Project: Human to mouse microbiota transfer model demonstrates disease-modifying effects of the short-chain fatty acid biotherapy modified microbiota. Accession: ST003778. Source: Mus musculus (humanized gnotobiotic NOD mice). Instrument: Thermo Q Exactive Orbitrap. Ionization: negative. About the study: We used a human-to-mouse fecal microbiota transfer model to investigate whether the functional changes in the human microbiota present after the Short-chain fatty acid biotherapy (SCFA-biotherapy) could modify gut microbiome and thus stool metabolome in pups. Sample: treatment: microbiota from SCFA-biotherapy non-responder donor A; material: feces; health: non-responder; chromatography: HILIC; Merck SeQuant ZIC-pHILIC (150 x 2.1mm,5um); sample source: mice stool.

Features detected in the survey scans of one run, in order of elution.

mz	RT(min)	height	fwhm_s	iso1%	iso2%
295.1035	13.17	7.2e5	32	-	-
397.1603	13.17	3.2e5	18	-	-
228.0987	13.17	3.2e5	15	-	-
427.1454	13.17	3.0e5	15	-	-
283.0785	13.17	2.5e5	16	-	-
202.0354	13.20	3.1e5	40	-	-
383.0691	13.22	1.8e6	23	-	-
164.0388	13.22	5.7e5	18	-	-
255.0430	13.22	3.9e5	14	64	-
400.1456	13.22	2.6e5	18	-	-
229.0826	13.23	6.8e5	73	-	-
234.0615	13.23	4.9e5	24	-	-
244.0458	13.23	4.7e5	15	-	-
340.1133	13.23	4.0e5	36	-	-
403.1027	13.23	3.0e5	17	-	-
365.1345	13.23	2.4e5	38	-	-
253.0822	13.23	2.3e5	29	-	-
268.0129	13.23	2.0e5	29	-	-
256.0592	13.25	6.1e5	17	-	-
319.1335	13.25	3.4e5	35	-	-
165.0549	13.25	2.9e5	26	-	-
433.0385	13.25	2.6e5	22	-	-
190.0356	13.25	2.1e5	18	-	-
401.1567	13.25	2.1e5	22	-	-
767.1452	13.26	6.0e5	23	40	-
299.1365	13.26	3.0e5	23	-	-
156.9429	13.28	1.1e6	152	-	-
318.1302	13.29	2.4e6	37	-	-
173.0929	13.29	5.2e5	18	-	-
189.0766	13.29	4.6e5	63	-	-
242.0780	13.29	3.2e5	22	-	-
304.1225	13.29	2.4e5	28	-	-
174.0769	13.31	9.6e5	23	-	-
193.0714	13.31	5.3e5	47	-	-
256.0937	13.31	4.5e5	31	-	-
221.0123	13.31	3.4e5	17	-	-
394.0589	13.31	2.6e5	19	-	-
325.1003	13.31	2.3e5	42	-	-
313.1400	13.32	2.3e6	16	-	-
383.5709	13.32	7.0e5	24	-	-
